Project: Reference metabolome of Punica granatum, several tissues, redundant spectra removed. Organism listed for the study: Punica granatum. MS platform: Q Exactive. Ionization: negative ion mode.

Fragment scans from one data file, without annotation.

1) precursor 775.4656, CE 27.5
78.9591	5
79.9575	3
96.9602	100

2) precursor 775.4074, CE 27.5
56.9292	13
61.9884	100
75.9226	12
78.9591	22
79.8822	11
96.9603	46
109.0660	19
163.1124	13
197.1186	20
207.1024	45
209.1188	48
211.1338	93
225.1133	15
227.1302	19
235.0834	16
253.0934	38
291.1958	25
291.8071	13
293.2127	85
294.2141	25
300.9986	40
309.2076	47
447.2264	18
704.4539	15
737.4139	19
775.4010	57

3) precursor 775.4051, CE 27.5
61.9882	6
67.9546	2
71.0142	3
78.9589	5
96.9602	14
98.9560	4
125.0244	2
169.0146	5
171.1023	2
209.1183	100
210.1219	5
211.1346	4
227.1291	25
235.0828	6
253.0920	13
275.1995	2
293.2122	52
294.1084	2
294.2168	5
300.9995	8
357.1996	2
406.8772	2
445.2094	10
704.9034	2
775.4032	25

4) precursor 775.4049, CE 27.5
54.0248	3
59.0139	4
61.9883	6
78.9591	6
96.9600	8
100.9117	4
104.9169	3
195.1386	5
209.1184	85
210.1222	4
211.1343	6
227.1300	20
253.0926	26
275.2005	7
291.8407	4
293.2125	100
294.2144	9
300.9995	6
396.7521	4
445.2072	5
529.3036	7
633.0797	4
775.4045	43

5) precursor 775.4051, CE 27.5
54.9087	17
61.9884	74
78.9591	26
96.9599	92
102.0276	17
145.0298	60
150.0826	19
209.1190	40
211.1340	100
253.0933	27
277.2163	30
291.1977	23
293.2120	42
300.9989	63
309.2073	38
328.2320	24
775.4044	56

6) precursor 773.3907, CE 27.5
59.9518	14
61.9884	100
69.9846	18
170.0732	18
211.1349	95
250.2455	17
252.0693	20
289.1807	55
307.1923	41
375.3881	19
396.0780	17
463.4565	20

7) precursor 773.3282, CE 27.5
78.9591	6
79.9575	3
96.9602	100

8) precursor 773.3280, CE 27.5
78.9591	6
79.9575	4
96.9603	100

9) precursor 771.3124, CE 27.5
78.9591	5
79.9575	4
96.9602	100

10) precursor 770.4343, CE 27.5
61.9884	100

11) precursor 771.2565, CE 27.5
79.9575	4
96.9602	100

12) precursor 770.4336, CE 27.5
61.9884	100

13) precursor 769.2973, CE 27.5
61.9884	5
78.9591	5
79.9575	4
96.9602	100

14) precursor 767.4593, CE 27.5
59.0139	18
71.0139	2
101.0246	3
183.1390	5
193.1236	2
211.1341	89
212.1375	5
235.0824	5
253.0928	7
277.2174	100
278.2209	10
447.2233	4

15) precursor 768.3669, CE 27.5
61.9884	100

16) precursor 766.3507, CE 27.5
61.9884	100

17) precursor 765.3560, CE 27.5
60.9931	19
88.0042	2
88.9882	100
89.0245	9

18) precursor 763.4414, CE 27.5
57.0741	11
59.0140	10
61.9883	15
80.9651	11
118.0228	10
209.1185	75
227.1287	16
277.2172	20
281.2489	100
282.2536	17
373.1706	12
560.6842	12
734.4083	14

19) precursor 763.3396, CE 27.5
60.9931	18
88.9882	100
89.0245	3
96.9602	5

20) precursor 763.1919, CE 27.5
78.9591	77
96.9604	25
96.9697	100
665.2149	4
763.1921	7

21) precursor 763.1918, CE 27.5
78.9591	71
96.9697	100
383.1199	2
665.2155	4
763.1925	9

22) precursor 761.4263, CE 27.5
56.0721	6
61.9884	18
92.9281	5
94.9325	5
100.0415	6
104.1212	5
135.1239	5
171.1045	6
209.1185	59
211.1345	9
227.1294	13
235.0825	6
253.0923	6
277.2179	6
279.2334	100
280.2363	10
761.4243	17

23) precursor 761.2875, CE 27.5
59.0139	5
71.0140	4
96.9600	4
101.0245	2
123.0089	8
125.0246	7
139.0040	3
140.0114	2
151.0041	7
163.1129	4
168.0066	3
169.0142	10
373.1142	100
374.1179	9
387.1663	17
388.1695	2

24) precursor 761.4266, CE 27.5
61.9883	23
78.9590	13
92.9281	6
171.7965	7
209.1186	67
227.1297	12
235.0826	9
253.0952	12
255.2323	8
277.2181	8
279.2331	100
280.2376	12
515.3231	7
662.7049	7
761.4161	19

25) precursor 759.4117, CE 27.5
199.1342	12
207.1031	23
209.1187	38
227.1288	68
253.0930	15
277.2173	100
278.2202	15
353.7165	8
445.2058	12
463.2174	24
496.4802	8
721.4219	14
723.4283	27
724.4250	11
759.4026	21

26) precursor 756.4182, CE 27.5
61.9884	100

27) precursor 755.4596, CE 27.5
59.0137	3
71.0139	4
83.0502	4
89.0245	2
163.1133	3
165.1289	2
209.1186	100
210.1215	6
227.1291	11
235.0827	3
253.0930	9
259.1551	3
277.2175	64
278.2209	7

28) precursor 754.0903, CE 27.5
185.0250	2
201.0194	2
229.0145	3
283.9967	3
299.9915	3
300.9991	100
302.0027	8

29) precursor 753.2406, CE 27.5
88.9882	3
96.9604	2
107.0139	2
125.0246	2
133.0297	12
151.0037	5
161.0246	8
169.0143	3
175.0399	3
285.0407	100
286.0441	9
301.0001	2
467.1926	6

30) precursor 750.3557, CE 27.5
61.9884	100

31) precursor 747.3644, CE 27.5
78.9591	8
79.9575	3
96.9602	100

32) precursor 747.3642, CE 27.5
78.9592	8
79.9575	4
96.9603	100

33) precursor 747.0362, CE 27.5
79.9575	3
96.9602	100

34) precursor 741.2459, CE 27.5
79.9575	3
96.9602	100

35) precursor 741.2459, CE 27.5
79.9574	4
88.9881	5
96.9602	100
611.2515	2
643.2768	3

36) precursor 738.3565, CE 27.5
61.9884	100

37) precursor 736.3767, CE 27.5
61.9884	100

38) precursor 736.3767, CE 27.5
61.9884	100

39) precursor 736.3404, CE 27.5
61.9884	100

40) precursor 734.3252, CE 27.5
61.9884	100

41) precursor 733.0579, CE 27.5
79.9575	3
96.9602	100
125.0246	7
169.0144	9
635.0890	13
636.0939	2

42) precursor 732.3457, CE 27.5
61.9884	100

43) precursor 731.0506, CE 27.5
123.0089	2
125.0248	4
169.0143	4
185.0244	3
201.0194	2
203.0350	2
229.0144	6
231.0298	2
245.0097	2
249.0405	3
257.0093	5
275.0196	12
283.9967	2
300.9992	100
302.0031	7
463.0529	2
633.0737	61
634.0780	11

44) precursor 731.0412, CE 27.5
79.9575	5
96.9602	100
275.0202	4
300.9990	30
302.0026	2
633.0737	28
634.0782	5

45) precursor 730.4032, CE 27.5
61.9884	100

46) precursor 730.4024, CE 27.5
61.9883	100

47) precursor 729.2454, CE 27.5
79.9575	4
96.9602	100
631.2774	2

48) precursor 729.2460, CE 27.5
61.9883	2
79.9575	3
96.9602	100

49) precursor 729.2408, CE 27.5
59.0139	85
61.9884	17
96.9603	13
121.0297	2
123.0089	3
125.0247	4
149.0244	4
150.0325	12
151.0039	14
165.0561	15
166.0274	60
167.0309	3
169.0149	4
181.0510	100
182.0544	5
195.0666	16
209.1189	3
300.9988	2
329.1024	2

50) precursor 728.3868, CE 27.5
59.0139	2
61.9884	100
504.3419	2
505.3448	3
506.3474	3

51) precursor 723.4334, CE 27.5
59.0139	3
71.0139	2
83.0503	5
101.0246	2
163.1132	3
165.1287	2
209.1185	100
210.1219	7
227.1292	10
253.0931	7
277.2174	48
278.2210	5
